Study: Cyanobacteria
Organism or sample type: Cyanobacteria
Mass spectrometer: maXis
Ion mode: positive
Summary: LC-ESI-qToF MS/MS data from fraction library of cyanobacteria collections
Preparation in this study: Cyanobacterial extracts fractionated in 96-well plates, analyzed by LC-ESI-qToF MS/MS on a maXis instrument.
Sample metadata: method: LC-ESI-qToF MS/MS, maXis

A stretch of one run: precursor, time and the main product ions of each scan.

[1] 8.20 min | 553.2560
(139.042,4.1)
(245.156,3.0)
(260.213,3.1)
(285.111,3.2)
(300.196,3.1)
(419.183,4.9)
(430.268,3.0)
(550.627,3.5)
(551.361,13.8)
(553.255,100.0)

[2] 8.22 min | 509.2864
(145.026,5.4)
(146.030,5.5)
(155.101,5.8)
(249.073,5.2)
(331.188,7.0)
(356.242,5.6)
(397.164,5.6)
(441.299,6.1)
(507.318,22.8)
(509.289,100.0)

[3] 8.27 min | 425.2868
(151.134,5.7)
(165.085,5.7)
(201.977,5.5)
(218.933,6.8)
(275.227,5.5)
(309.225,5.7)
(355.228,6.0)
(383.222,6.0)
(423.284,8.2)
(425.287,100.0)

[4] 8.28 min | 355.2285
(95.084,7.0)
(113.103,6.7)
(223.137,6.5)
(224.164,7.9)
(307.199,7.2)
(318.658,8.1)
(335.300,12.2)
(337.119,8.1)
(353.271,11.2)
(355.227,100.0)

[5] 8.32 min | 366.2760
(205.006,8.1)
(235.130,18.1)
(283.949,8.9)
(303.231,12.8)
(317.215,7.7)
(321.125,7.7)
(323.175,11.3)
(337.203,7.8)
(364.165,8.7)
(366.277,100.0)

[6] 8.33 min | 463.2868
(154.131,52.6)
(257.061,56.7)
(337.184,53.6)
(349.174,55.7)
(349.832,52.6)
(426.762,56.7)
(460.835,50.5)
(461.172,48.5)
(463.283,100.0)
(463.293,69.1)

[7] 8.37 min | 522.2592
(150.090,8.8)
(166.081,8.7)
(184.052,11.3)
(404.276,18.0)
(426.259,16.1)
(462.237,88.7)
(463.241,24.2)
(464.235,38.0)
(465.240,10.4)
(522.260,100.0)

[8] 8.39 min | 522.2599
(173.080,2.8)
(372.253,3.0)
(404.278,4.2)
(426.261,6.5)
(462.238,77.9)
(463.240,17.5)
(464.236,20.9)
(465.241,3.5)
(519.369,2.8)
(522.259,100.0)

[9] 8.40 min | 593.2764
(447.227,8.4)
(459.214,7.0)
(461.232,6.3)
(493.267,6.8)
(505.223,11.0)
(533.254,26.0)
(534.253,21.3)
(564.237,8.3)
(565.279,7.5)
(593.274,100.0)

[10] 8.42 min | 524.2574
(186.886,10.4)
(373.263,10.2)
(462.238,26.0)
(463.250,11.3)
(464.232,13.0)
(508.465,10.6)
(521.323,9.7)
(522.258,28.7)
(522.595,100.0)
(524.250,20.8)

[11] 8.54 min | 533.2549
(477.266,2.5)
(487.241,3.0)
(488.251,2.7)
(500.221,3.4)
(501.227,3.8)
(505.258,4.4)
(515.244,21.5)
(516.243,7.9)
(517.250,3.2)
(533.255,100.0)

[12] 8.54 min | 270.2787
(134.963,5.7)
(149.095,4.8)
(151.156,6.7)
(163.117,4.8)
(225.223,4.3)
(233.272,4.3)
(235.084,5.8)
(240.112,5.6)
(251.198,6.8)
(270.280,100.0)

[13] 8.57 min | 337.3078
(276.225,13.2)
(285.226,8.7)
(294.740,7.6)
(295.192,16.9)
(296.202,11.8)
(297.316,9.8)
(313.207,8.7)
(331.215,9.2)
(335.150,7.3)
(337.307,100.0)

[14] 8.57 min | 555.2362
(295.197,9.4)
(301.212,100.0)
(302.212,22.7)
(313.202,12.7)
(331.204,9.9)
(371.097,9.1)
(537.227,16.6)
(552.355,13.6)
(553.258,29.0)
(555.240,47.2)

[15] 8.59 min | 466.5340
(143.106,7.8)
(193.096,9.0)
(205.049,7.5)
(215.189,9.3)
(243.297,7.5)
(317.250,7.6)
(399.227,7.5)
(446.210,7.3)
(463.771,16.6)
(466.535,100.0)

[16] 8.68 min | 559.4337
(207.172,4.9)
(247.132,5.8)
(356.926,4.4)
(385.219,4.3)
(406.328,4.3)
(514.342,4.4)
(544.346,4.6)
(556.226,6.4)
(557.405,7.1)
(559.432,100.0)

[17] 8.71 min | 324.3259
(100.074,6.0)
(135.114,5.3)
(153.132,5.9)
(156.141,10.3)
(157.145,6.9)
(243.127,5.6)
(265.259,5.5)
(284.298,11.1)
(285.329,6.2)
(324.325,100.0)

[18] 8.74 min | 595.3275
(316.204,12.3)
(421.242,11.5)
(476.257,16.8)
(479.245,14.0)
(507.264,11.7)
(523.297,12.5)
(592.264,20.7)
(593.271,16.6)
(593.331,14.2)
(595.327,100.0)

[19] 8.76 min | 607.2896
(327.228,100.0)
(328.232,10.6)
(339.224,7.0)
(506.231,5.6)
(519.240,6.5)
(533.256,19.0)
(535.271,5.9)
(536.279,6.7)
(605.369,5.9)
(607.291,41.6)

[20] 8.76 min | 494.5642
(98.106,8.7)
(226.956,9.9)
(241.180,8.2)
(242.284,16.0)
(258.156,8.3)
(331.660,11.9)
(406.140,9.4)
(476.396,9.2)
(492.286,8.2)
(494.564,100.0)

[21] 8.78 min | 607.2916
(291.209,11.2)
(321.210,11.4)
(326.217,11.0)
(327.228,100.0)
(328.228,32.2)
(533.247,17.8)
(535.264,22.2)
(564.288,11.0)
(605.395,12.1)
(607.296,35.9)

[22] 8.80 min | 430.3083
(226.952,32.8)
(283.226,6.3)
(323.279,6.1)
(327.285,7.0)
(336.319,6.0)
(353.165,6.9)
(415.253,9.9)
(428.216,6.1)
(428.340,6.1)
(430.308,100.0)

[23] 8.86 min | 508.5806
(156.087,10.6)
(200.111,8.9)
(213.161,9.3)
(225.128,9.4)
(226.956,9.3)
(268.093,9.8)
(272.323,8.3)
(297.811,8.7)
(301.933,8.9)
(508.579,100.0)

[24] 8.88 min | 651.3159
(561.284,33.8)
(562.291,11.6)
(575.272,6.8)
(589.280,41.7)
(590.284,30.5)
(591.300,19.3)
(592.300,7.4)
(601.285,9.5)
(649.446,7.5)
(651.318,100.0)

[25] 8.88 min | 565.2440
(226.953,10.5)
(452.219,18.5)
(477.270,11.9)
(492.209,10.5)
(503.246,25.7)
(504.244,15.4)
(521.253,17.4)
(522.262,17.5)
(537.246,17.7)
(565.245,100.0)

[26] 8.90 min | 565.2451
(226.955,5.0)
(420.238,6.3)
(452.221,4.4)
(492.212,4.2)
(493.263,6.0)
(503.244,17.1)
(504.245,6.8)
(521.256,9.3)
(537.252,5.7)
(565.246,100.0)

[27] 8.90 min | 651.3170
(214.133,13.7)
(447.243,20.5)
(473.218,13.7)
(547.276,18.5)
(561.284,26.1)
(562.290,39.6)
(575.278,32.0)
(589.281,50.8)
(649.446,14.7)
(651.317,100.0)

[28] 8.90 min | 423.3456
(161.138,9.0)
(195.120,8.5)
(217.193,9.5)
(219.187,11.4)
(220.937,10.8)
(245.189,7.1)
(337.909,7.9)
(338.063,7.3)
(355.128,7.1)
(423.344,100.0)

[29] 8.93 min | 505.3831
(122.097,52.9)
(163.145,52.0)
(166.086,57.9)
(205.126,49.0)
(221.121,54.9)
(361.245,49.0)
(437.239,61.8)
(468.398,50.0)
(502.351,100.0)
(505.387,64.7)

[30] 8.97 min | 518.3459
(135.032,9.8)
(149.047,7.0)
(222.070,9.4)
(250.062,7.1)
(276.083,26.8)
(277.090,7.1)
(301.709,6.7)
(351.786,9.0)
(500.328,9.0)
(518.342,100.0)

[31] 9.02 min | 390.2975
(129.959,2.9)
(141.070,3.0)
(156.005,3.1)
(172.119,3.2)
(196.025,2.9)
(293.203,2.9)
(331.080,2.9)
(363.362,3.1)
(375.298,4.2)
(390.299,100.0)

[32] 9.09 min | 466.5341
(200.089,4.8)
(332.839,4.4)
(369.691,4.5)
(390.309,4.4)
(463.270,5.5)
(463.306,9.2)
(463.355,6.0)
(463.775,5.4)
(464.311,7.0)
(466.533,100.0)

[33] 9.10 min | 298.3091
(105.038,4.2)
(197.199,4.4)
(210.115,4.6)
(255.220,4.0)
(256.262,100.0)
(257.265,10.4)
(258.268,5.0)
(259.267,4.2)
(283.159,4.7)
(289.134,4.5)

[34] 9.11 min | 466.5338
(101.062,4.9)
(166.091,5.6)
(207.096,5.5)
(223.105,5.1)
(264.974,4.9)
(327.224,4.9)
(463.222,4.9)
(463.281,4.7)
(463.774,13.5)
(466.533,100.0)

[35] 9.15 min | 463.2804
(140.051,52.3)
(178.041,55.7)
(218.921,52.3)
(222.876,56.8)
(355.217,52.3)
(393.200,67.0)
(394.306,60.2)
(411.721,55.7)
(429.344,53.4)
(461.156,100.0)

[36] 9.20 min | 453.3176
(148.093,7.4)
(204.146,6.1)
(217.162,12.0)
(384.212,6.7)
(385.242,9.8)
(392.385,6.2)
(420.302,9.9)
(451.224,6.2)
(451.390,6.9)
(453.318,100.0)

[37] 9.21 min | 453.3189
(137.061,3.3)
(191.952,2.5)
(195.148,2.8)
(267.161,3.5)
(385.246,2.5)
(396.360,2.6)
(420.315,2.5)
(430.239,2.5)
(451.207,2.7)
(453.318,100.0)

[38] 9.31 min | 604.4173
(77.940,11.1)
(179.111,8.8)
(194.118,7.8)
(284.292,7.8)
(292.151,7.9)
(361.317,9.2)
(370.223,7.6)
(501.234,8.8)
(503.372,8.5)
(604.419,100.0)

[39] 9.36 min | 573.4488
(173.079,2.9)
(350.928,3.1)
(456.258,2.9)
(487.811,2.8)
(521.248,3.0)
(549.289,3.5)
(553.261,2.9)
(569.297,3.2)
(570.314,3.6)
(573.447,100.0)

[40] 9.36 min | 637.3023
(226.952,8.1)
(281.186,8.2)
(485.234,8.1)
(486.194,8.6)
(504.246,7.5)
(545.258,17.6)
(546.261,16.9)
(565.279,12.5)
(569.316,8.0)
(637.302,100.0)

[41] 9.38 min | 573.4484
(258.134,2.3)
(298.176,2.6)
(430.921,2.2)
(461.262,2.4)
(482.161,2.4)
(509.974,2.5)
(549.291,3.0)
(552.420,2.3)
(569.318,4.9)
(573.450,100.0)

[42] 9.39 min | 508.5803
(171.060,7.3)
(233.147,7.6)
(265.969,7.2)
(278.244,7.6)
(306.240,7.9)
(322.128,7.5)
(437.234,7.9)
(441.337,7.0)
(506.322,7.0)
(508.582,100.0)

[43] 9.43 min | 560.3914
(145.067,7.0)
(151.129,7.8)
(174.077,7.1)
(182.082,7.0)
(210.130,7.5)
(326.198,9.6)
(337.166,7.6)
(469.346,8.5)
(556.847,9.5)
(560.389,100.0)

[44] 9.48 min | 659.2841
(537.228,6.7)
(538.233,4.9)
(539.208,4.0)
(599.266,12.5)
(600.273,7.1)
(609.246,3.7)
(627.258,10.9)
(641.273,5.6)
(642.279,6.0)
(659.285,100.0)

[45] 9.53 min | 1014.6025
(132.994,9.9)
(203.110,9.6)
(242.930,9.7)
(251.172,8.6)
(479.246,8.5)
(629.276,100.0)
(630.275,37.6)
(630.787,8.3)
(631.273,23.1)
(732.316,8.6)

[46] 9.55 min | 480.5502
(232.125,4.7)
(242.289,4.7)
(250.146,4.9)
(254.286,5.1)
(257.307,5.0)
(266.171,4.7)
(403.322,4.8)
(417.909,5.2)
(437.342,4.8)
(480.552,100.0)

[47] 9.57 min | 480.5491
(210.114,4.1)
(242.289,3.9)
(328.930,3.8)
(346.836,4.2)
(411.977,3.8)
(441.285,6.0)
(447.775,4.4)
(478.171,4.2)
(478.500,5.0)
(480.551,100.0)

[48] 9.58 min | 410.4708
(159.115,8.1)
(186.217,8.1)
(192.989,7.9)
(214.259,7.4)
(236.065,7.9)
(327.228,7.9)
(341.247,7.8)
(349.153,8.4)
(408.324,16.5)
(410.474,100.0)

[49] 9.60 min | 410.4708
(144.106,8.1)
(159.080,8.9)
(201.149,9.0)
(323.224,9.2)
(325.150,8.9)
(333.253,8.5)
(349.182,11.9)
(386.744,8.5)
(408.324,15.4)
(410.471,100.0)

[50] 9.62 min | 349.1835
(137.097,12.0)
(281.898,9.3)
(284.984,7.9)
(287.155,7.3)
(289.287,9.1)
(311.139,7.9)
(312.802,9.8)
(347.227,7.1)
(347.317,7.3)
(349.183,100.0)

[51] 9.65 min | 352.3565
(181.079,5.9)
(295.296,7.0)
(305.269,5.6)
(306.153,5.1)
(312.193,6.2)
(313.298,5.4)
(331.301,8.4)
(350.186,15.4)
(350.249,5.6)
(352.355,100.0)

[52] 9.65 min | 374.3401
(105.069,11.6)
(106.093,10.1)
(109.100,10.1)
(186.102,11.0)
(239.911,9.1)
(246.219,7.6)
(287.003,7.8)
(341.191,7.6)
(351.715,9.9)
(374.340,100.0)

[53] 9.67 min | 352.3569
(180.172,2.6)
(229.023,2.9)
(268.275,2.5)
(285.141,2.4)
(299.214,2.4)
(313.291,3.4)
(331.306,2.8)
(349.188,3.1)
(350.188,15.0)
(352.357,100.0)

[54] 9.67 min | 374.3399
(104.954,4.6)
(105.071,5.8)
(106.075,5.2)
(128.003,5.7)
(249.931,5.5)
(260.884,4.7)
(298.313,5.3)
(311.294,5.1)
(316.703,4.7)
(374.339,100.0)

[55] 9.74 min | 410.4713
(211.151,8.2)
(237.174,4.8)
(250.130,5.0)
(253.194,6.0)
(284.799,4.7)
(346.195,4.6)
(378.747,5.9)
(391.336,10.7)
(392.343,8.0)
(410.471,100.0)

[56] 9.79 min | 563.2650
(226.954,15.3)
(461.197,11.8)
(462.200,10.6)
(476.222,27.1)
(503.244,31.3)
(504.245,20.6)
(535.269,43.8)
(536.275,38.5)
(561.386,11.7)
(563.267,100.0)

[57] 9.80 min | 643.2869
(192.185,8.5)
(227.956,8.3)
(441.183,8.8)
(539.237,14.4)
(571.258,16.0)
(573.355,8.6)
(639.403,15.5)
(640.415,25.3)
(641.344,9.3)
(643.286,100.0)

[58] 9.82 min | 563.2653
(406.213,10.0)
(421.241,13.8)
(476.220,12.2)
(477.261,9.5)
(503.241,40.4)
(504.255,18.9)
(535.270,40.2)
(536.270,22.5)
(561.398,10.5)
(563.264,100.0)

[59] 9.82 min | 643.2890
(226.914,8.6)
(280.889,6.7)
(424.275,7.3)
(541.260,6.6)
(639.404,10.4)
(640.413,16.2)
(640.559,9.0)
(641.313,8.4)
(641.417,10.3)
(643.289,100.0)

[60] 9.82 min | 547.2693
(447.177,13.3)
(461.192,11.8)
(461.228,13.0)
(473.193,15.0)
(476.222,27.8)
(487.251,17.5)
(504.251,14.7)
(515.252,12.3)
(545.404,17.3)
(547.269,100.0)

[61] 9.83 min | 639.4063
(301.142,19.3)
(306.892,18.5)
(419.223,20.8)
(501.394,20.4)
(511.017,20.0)
(569.321,27.9)
(618.501,18.5)
(636.403,19.6)
(637.297,25.7)
(639.406,100.0)

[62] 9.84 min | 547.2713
(473.204,5.4)
(474.188,5.7)
(476.225,5.9)
(481.266,5.8)
(505.256,6.9)
(516.244,6.7)
(517.265,7.7)
(529.371,6.5)
(545.411,9.9)
(547.270,100.0)

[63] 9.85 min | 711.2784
(178.055,6.8)
(504.858,7.5)
(643.288,100.0)
(644.292,39.6)
(645.291,10.1)
(663.927,7.3)
(665.273,8.5)
(666.275,18.2)
(707.449,7.4)
(709.462,7.0)

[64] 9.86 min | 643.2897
(159.125,1.1)
(201.132,1.0)
(469.203,1.1)
(539.240,2.7)
(540.245,1.3)
(543.235,1.2)
(611.258,1.2)
(639.411,1.5)
(640.408,1.2)
(643.290,100.0)

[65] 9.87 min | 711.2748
(101.078,10.5)
(296.878,9.6)
(633.237,11.3)
(640.429,9.9)
(643.292,100.0)
(644.289,81.2)
(645.293,19.4)
(665.269,41.7)
(698.647,9.3)
(709.519,15.3)

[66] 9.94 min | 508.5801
(202.172,5.3)
(226.953,7.5)
(243.802,4.2)
(270.323,4.4)
(424.123,5.3)
(426.948,4.6)
(452.304,4.4)
(506.434,4.5)
(506.578,11.6)
(508.581,100.0)

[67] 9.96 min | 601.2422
(105.069,9.0)
(117.074,8.0)
(132.904,8.2)
(133.083,10.1)
(199.096,10.1)
(216.144,23.2)
(337.148,10.5)
(495.813,8.8)
(525.931,12.9)
(601.241,100.0)

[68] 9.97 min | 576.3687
(361.234,13.8)
(387.250,15.4)
(421.236,26.3)
(452.214,15.3)
(503.245,100.0)
(504.246,26.4)
(535.271,73.5)
(536.273,21.3)
(551.260,13.6)
(576.369,41.4)

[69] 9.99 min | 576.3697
(421.234,44.4)
(452.222,29.5)
(492.233,34.3)
(503.243,73.9)
(504.246,55.1)
(505.228,35.7)
(507.282,44.0)
(535.272,100.0)
(552.272,34.3)
(576.369,51.2)

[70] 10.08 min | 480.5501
(145.062,5.7)
(210.112,4.7)
(242.084,5.6)
(270.315,4.9)
(279.124,5.2)
(345.891,4.6)
(397.165,6.5)
(436.022,4.6)
(477.317,5.3)
(480.549,100.0)

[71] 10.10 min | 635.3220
(459.215,6.3)
(460.225,6.4)
(461.233,5.9)
(533.255,6.0)
(561.284,37.7)
(562.289,17.0)
(563.297,12.5)
(564.303,9.7)
(607.286,5.3)
(635.321,100.0)

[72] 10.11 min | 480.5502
(200.872,3.8)
(201.050,4.1)
(256.302,4.9)
(379.117,3.9)
(412.327,3.8)
(413.136,4.0)
(428.359,4.5)
(469.919,4.5)
(477.373,3.9)
(480.549,100.0)

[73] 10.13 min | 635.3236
(460.224,1.3)
(461.232,2.4)
(533.252,2.0)
(534.259,1.4)
(561.284,18.3)
(562.289,7.7)
(563.298,6.1)
(564.303,3.1)
(607.289,2.3)
(635.323,100.0)

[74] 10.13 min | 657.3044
(170.088,2.1)
(248.062,2.1)
(485.238,2.2)
(524.210,2.1)
(524.820,2.6)
(539.242,3.8)
(586.277,3.3)
(630.411,2.8)
(654.424,2.5)
(657.303,100.0)

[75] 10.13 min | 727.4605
(226.951,12.0)
(498.901,10.6)
(655.941,10.1)
(657.301,100.0)
(658.311,22.2)
(659.364,11.9)
(660.295,10.8)
(679.286,11.5)
(685.463,9.9)
(727.461,76.3)

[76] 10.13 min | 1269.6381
(158.967,2.2)
(226.948,3.1)
(504.316,2.0)
(634.315,3.5)
(635.117,2.8)
(635.320,100.0)
(636.325,42.4)
(637.328,11.1)
(657.309,3.2)
(658.302,4.1)

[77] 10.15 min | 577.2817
(226.948,13.1)
(421.237,12.3)
(422.245,9.9)
(503.241,24.3)
(504.245,10.9)
(549.289,36.2)
(550.286,24.6)
(575.294,6.9)
(575.371,9.8)
(577.279,100.0)

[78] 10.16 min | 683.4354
(226.947,14.3)
(301.881,12.8)
(309.082,14.1)
(334.169,11.2)
(453.307,10.9)
(494.569,12.6)
(520.721,10.3)
(669.420,10.7)
(681.415,11.6)
(683.432,100.0)

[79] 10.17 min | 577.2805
(226.953,9.3)
(298.172,4.6)
(461.193,6.4)
(503.243,10.7)
(504.238,7.8)
(549.279,28.3)
(550.285,8.2)
(574.333,5.0)
(575.384,14.3)
(577.279,100.0)

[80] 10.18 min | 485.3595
(210.124,6.9)
(245.127,5.7)
(291.229,6.6)
(305.811,6.2)
(482.269,14.7)
(482.364,7.3)
(482.732,5.7)
(483.248,7.5)
(483.789,6.7)
(485.359,100.0)

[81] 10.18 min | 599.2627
(158.974,11.0)
(226.954,20.6)
(337.989,9.5)
(362.931,9.9)
(395.758,10.7)
(430.912,10.7)
(563.859,11.4)
(596.381,25.8)
(597.379,18.7)
(599.260,100.0)

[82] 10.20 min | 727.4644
(226.956,10.1)
(253.164,7.7)
(319.942,8.2)
(592.809,10.4)
(607.399,8.2)
(657.367,7.4)
(685.430,16.8)
(724.458,8.0)
(725.419,7.9)
(727.458,100.0)

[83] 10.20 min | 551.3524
(256.997,8.5)
(336.771,9.0)
(362.942,9.9)
(481.273,25.2)
(482.255,8.7)
(485.360,13.9)
(486.360,12.7)
(531.288,8.5)
(549.290,14.6)
(551.351,100.0)

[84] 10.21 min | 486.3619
(105.072,10.2)
(133.090,10.6)
(161.132,9.4)
(246.116,9.6)
(300.675,10.0)
(418.998,11.7)
(442.297,9.8)
(448.022,10.4)
(483.259,14.2)
(486.362,100.0)

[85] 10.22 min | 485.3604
(208.055,7.3)
(298.681,5.7)
(441.296,8.7)
(442.304,7.9)
(468.454,6.3)
(482.263,9.6)
(482.545,11.0)
(483.349,16.7)
(483.534,8.1)
(485.359,100.0)

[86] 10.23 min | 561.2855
(366.015,8.9)
(435.251,14.7)
(447.224,22.5)
(448.224,9.8)
(461.240,16.8)
(533.255,8.8)
(534.262,20.6)
(535.283,14.8)
(559.392,13.4)
(561.286,100.0)

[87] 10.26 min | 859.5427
(158.964,18.9)
(192.129,13.1)
(226.953,14.4)
(375.931,13.8)
(441.297,12.5)
(494.566,15.8)
(522.596,12.1)
(856.068,12.7)
(856.143,12.1)
(859.536,100.0)

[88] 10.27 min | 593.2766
(421.234,9.1)
(475.251,9.2)
(503.242,80.7)
(504.249,24.9)
(505.248,8.7)
(549.283,28.0)
(550.291,9.4)
(565.278,14.9)
(590.438,10.7)
(593.274,100.0)

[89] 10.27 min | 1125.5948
(226.952,2.0)
(252.025,1.8)
(461.228,1.9)
(562.292,22.2)
(563.301,100.0)
(564.303,34.1)
(565.309,13.3)
(566.316,1.9)
(585.281,2.0)
(636.321,2.2)

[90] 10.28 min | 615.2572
(221.144,9.9)
(226.953,8.4)
(266.996,9.1)
(364.980,10.3)
(514.196,8.9)
(516.742,9.4)
(613.340,37.6)
(613.415,7.9)
(613.465,9.1)
(615.254,100.0)

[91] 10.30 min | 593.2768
(421.236,9.4)
(434.249,5.0)
(452.226,8.2)
(488.220,5.2)
(503.244,68.4)
(504.248,29.6)
(505.239,7.5)
(549.286,22.0)
(550.288,8.8)
(593.275,100.0)

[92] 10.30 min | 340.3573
(88.082,4.0)
(175.124,3.7)
(191.785,4.5)
(239.096,6.2)
(240.226,4.4)
(273.135,3.7)
(295.180,4.0)
(304.345,4.5)
(324.759,3.7)
(340.359,100.0)

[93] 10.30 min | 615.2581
(159.972,6.6)
(226.962,5.3)
(240.122,7.0)
(362.933,5.3)
(564.766,6.2)
(580.352,5.5)
(594.423,5.8)
(613.340,33.7)
(613.522,6.4)
(615.256,100.0)

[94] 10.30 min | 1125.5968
(362.930,13.3)
(430.913,10.4)
(562.290,28.8)
(563.300,100.0)
(564.306,28.9)
(565.315,9.9)
(585.282,11.3)
(623.277,9.5)
(635.322,18.8)
(636.299,13.4)

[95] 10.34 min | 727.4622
(311.265,9.0)
(320.863,9.9)
(321.861,9.7)
(415.942,9.9)
(556.769,9.9)
(567.817,10.2)
(613.410,10.0)
(614.411,9.5)
(694.457,10.0)
(727.462,100.0)

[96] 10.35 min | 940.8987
(226.950,15.5)
(227.956,6.8)
(362.924,8.4)
(522.255,4.3)
(522.598,100.0)
(523.601,40.1)
(524.600,7.0)
(566.883,4.9)
(634.872,5.4)
(728.155,4.8)

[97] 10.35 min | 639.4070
(214.151,11.0)
(226.952,11.6)
(228.955,8.5)
(362.935,8.7)
(439.876,8.5)
(569.310,9.7)
(570.329,8.7)
(591.300,8.7)
(636.631,8.7)
(639.407,100.0)

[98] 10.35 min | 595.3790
(158.970,8.8)
(184.887,11.7)
(226.949,13.1)
(252.877,13.1)
(459.965,9.2)
(503.235,16.1)
(534.585,15.4)
(593.275,21.2)
(593.418,12.5)
(595.384,100.0)

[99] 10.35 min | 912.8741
(158.964,5.9)
(226.954,14.6)
(265.969,8.9)
(308.889,5.9)
(362.931,8.7)
(494.567,100.0)
(495.570,65.0)
(496.572,10.1)
(522.600,5.5)
(523.600,6.3)

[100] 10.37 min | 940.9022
(109.099,3.9)
(226.952,11.9)
(362.919,7.1)
(430.915,5.0)
(446.294,3.5)
(498.898,4.0)
(522.598,100.0)
(523.600,64.7)
(524.603,6.1)
(525.588,4.2)
